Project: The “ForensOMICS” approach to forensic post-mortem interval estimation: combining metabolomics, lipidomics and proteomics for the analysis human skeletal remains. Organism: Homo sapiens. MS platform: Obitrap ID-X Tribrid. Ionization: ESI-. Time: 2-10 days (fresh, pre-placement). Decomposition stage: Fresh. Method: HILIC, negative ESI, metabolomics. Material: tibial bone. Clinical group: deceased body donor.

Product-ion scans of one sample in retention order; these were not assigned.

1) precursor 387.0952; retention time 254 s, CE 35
173.410 999
173.401 470
107.474 307
67.387 210
73.635 201
105.144 194
121.780 194
111.608 190
70.272 185
121.645 182
67.656 181
81.070 179
66.899 178

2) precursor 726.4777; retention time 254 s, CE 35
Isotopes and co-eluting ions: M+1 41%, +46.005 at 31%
112.986 999
394.155 334
700.217 308
631.512 304
360.870 287
141.146 287
184.177 283

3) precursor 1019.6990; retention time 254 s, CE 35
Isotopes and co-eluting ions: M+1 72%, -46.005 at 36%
173.402 999
293.211 837
147.317 712
147.307 644
173.411 546
295.227 493
147.298 435
147.326 334
147.290 313
147.336 261
385.617 248
189.204 229
269.588 227
236.581 220

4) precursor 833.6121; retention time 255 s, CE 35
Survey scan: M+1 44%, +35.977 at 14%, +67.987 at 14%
833.611 999
295.226 218
255.232 170
181.122 145
446.926 121
358.968 113
203.898 106
130.918 80
109.108 66

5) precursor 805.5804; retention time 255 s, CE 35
165.040 999
223.027 988
239.058 565
627.518 473
225.024 284
759.616 281
149.009 244
224.027 171
281.247 171
91.021 162
111.081 133
241.055 128
240.060 115
293.211 109

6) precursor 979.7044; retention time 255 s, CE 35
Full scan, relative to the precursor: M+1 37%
158.975 999
569.702 996
897.816 977
721.494 948
619.992 907
483.471 880
278.312 855
269.912 791
185.861 789
134.128 712
148.158 709
131.092 675
159.857 661
183.220 642

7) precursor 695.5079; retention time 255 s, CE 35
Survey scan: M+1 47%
173.406 999
281.247 126
549.238 84
260.625 79
109.704 77
526.857 74
119.223 68

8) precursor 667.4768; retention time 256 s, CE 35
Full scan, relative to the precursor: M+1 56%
660.199 999
419.934 921
575.144 834
597.059 801
224.202 772
96.087 759
93.122 719

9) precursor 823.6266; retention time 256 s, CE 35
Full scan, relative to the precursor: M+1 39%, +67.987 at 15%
823.625 999
777.584 245
158.975 196
281.247 186
125.096 169
100.933 148
315.253 119
255.231 112
115.920 82
187.097 79
538.203 78
612.118 76
229.892 74
232.967 67

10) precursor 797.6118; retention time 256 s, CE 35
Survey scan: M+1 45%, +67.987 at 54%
797.611 999
125.096 264
255.231 183
315.252 180
187.097 120
499.360 118
513.116 77
158.974 68
386.329 65
160.958 54

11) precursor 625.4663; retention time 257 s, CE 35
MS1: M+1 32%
125.096 999
315.061 703
447.156 624
579.256 614
293.173 532
236.103 516
499.362 450
100.933 379
387.237 377
450.045 349
221.153 330
171.003 306
110.992 302
409.053 280

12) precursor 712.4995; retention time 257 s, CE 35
378.760 999
295.905 998
382.913 996
534.948 985
386.264 923
431.998 825

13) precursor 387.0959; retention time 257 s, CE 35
366.136 999
161.091 889
305.091 877
89.072 849
202.022 846
66.005 824
301.765 811

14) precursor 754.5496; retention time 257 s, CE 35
158.974 999
555.693 721
100.933 450
91.983 429
85.041 387

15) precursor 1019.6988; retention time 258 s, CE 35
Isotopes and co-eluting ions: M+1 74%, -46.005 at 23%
293.211 999
295.226 588
644.442 332
458.154 308
281.247 308
358.787 282
237.031 273
265.992 268
195.788 259
234.265 257
151.960 205
115.975 199
108.975 195

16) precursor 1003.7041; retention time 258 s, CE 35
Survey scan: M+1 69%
293.210 999
658.564 989
592.951 858
213.797 842
362.382 825
340.122 793
650.524 779
364.985 732
154.170 725
155.054 712
236.943 698
155.120 615
111.920 524
112.136 480

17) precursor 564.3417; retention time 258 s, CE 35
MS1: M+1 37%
564.342 999
461.957 34
109.977 32
195.250 29
542.961 29
270.256 27

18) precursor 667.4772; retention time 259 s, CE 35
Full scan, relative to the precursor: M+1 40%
253.217 999
451.973 801
92.015 791
293.211 765
327.081 720
360.817 615

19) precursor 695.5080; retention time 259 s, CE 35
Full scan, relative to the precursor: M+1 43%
526.209 999
653.205 950
658.477 940
560.421 908
266.320 807

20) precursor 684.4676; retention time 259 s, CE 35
506.321 999
638.420 641
112.985 624
505.320 367
303.675 295
131.121 282
108.937 278
102.851 255

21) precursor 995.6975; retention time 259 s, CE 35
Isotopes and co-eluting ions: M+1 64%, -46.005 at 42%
552.185 999
575.973 999
473.137 995
445.168 925
143.127 854
109.932 695
131.987 649
100.933 599
103.898 553

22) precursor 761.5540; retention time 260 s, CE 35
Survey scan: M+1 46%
761.555 999
111.081 322
485.346 271
293.210 240
255.231 206
523.325 199
380.209 178
263.039 174
253.236 165
463.712 164
253.114 158
232.751 151
416.381 144
294.141 141

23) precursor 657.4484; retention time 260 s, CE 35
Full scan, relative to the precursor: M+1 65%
211.064 999
476.521 664
112.985 637
148.903 584
437.507 567
358.011 537
289.769 530
303.929 519
111.045 495
128.886 464

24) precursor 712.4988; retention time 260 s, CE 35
661.047 999
635.338 908
567.112 832
446.213 802
665.466 769
443.670 766
220.241 764
425.879 756
421.453 737
144.137 730

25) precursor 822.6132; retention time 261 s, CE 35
822.614 999
776.572 695
125.096 505
638.387 218
777.092 206
372.882 197
448.955 195
230.894 183
259.242 178
206.178 165
201.044 165
187.097 164
255.233 148
178.816 148

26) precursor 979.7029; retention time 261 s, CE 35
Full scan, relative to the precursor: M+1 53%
261.005 999
234.796 788
232.830 713
135.847 655
132.139 588
100.933 490

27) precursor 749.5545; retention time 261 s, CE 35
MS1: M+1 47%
749.554 999
125.096 258
255.232 171
499.362 165
113.024 147
471.330 107
674.109 92
233.102 83
150.174 82
219.752 76
125.101 73
139.063 70
121.136 67
99.995 52

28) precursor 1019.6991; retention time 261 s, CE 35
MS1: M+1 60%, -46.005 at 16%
295.226 999
767.447 589
371.293 550
189.866 520
399.170 452
150.878 445
115.082 332
104.864 294
100.047 274

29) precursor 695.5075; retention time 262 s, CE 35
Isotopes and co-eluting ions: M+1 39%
281.247 999
586.582 941
352.175 898
350.123 819
267.075 786
301.241 775
199.943 749
255.922 723
103.879 685

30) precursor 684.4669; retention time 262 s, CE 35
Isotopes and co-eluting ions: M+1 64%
506.320 999
112.985 531
638.416 339
505.318 290
194.880 257
98.108 255
246.077 232
98.880 212
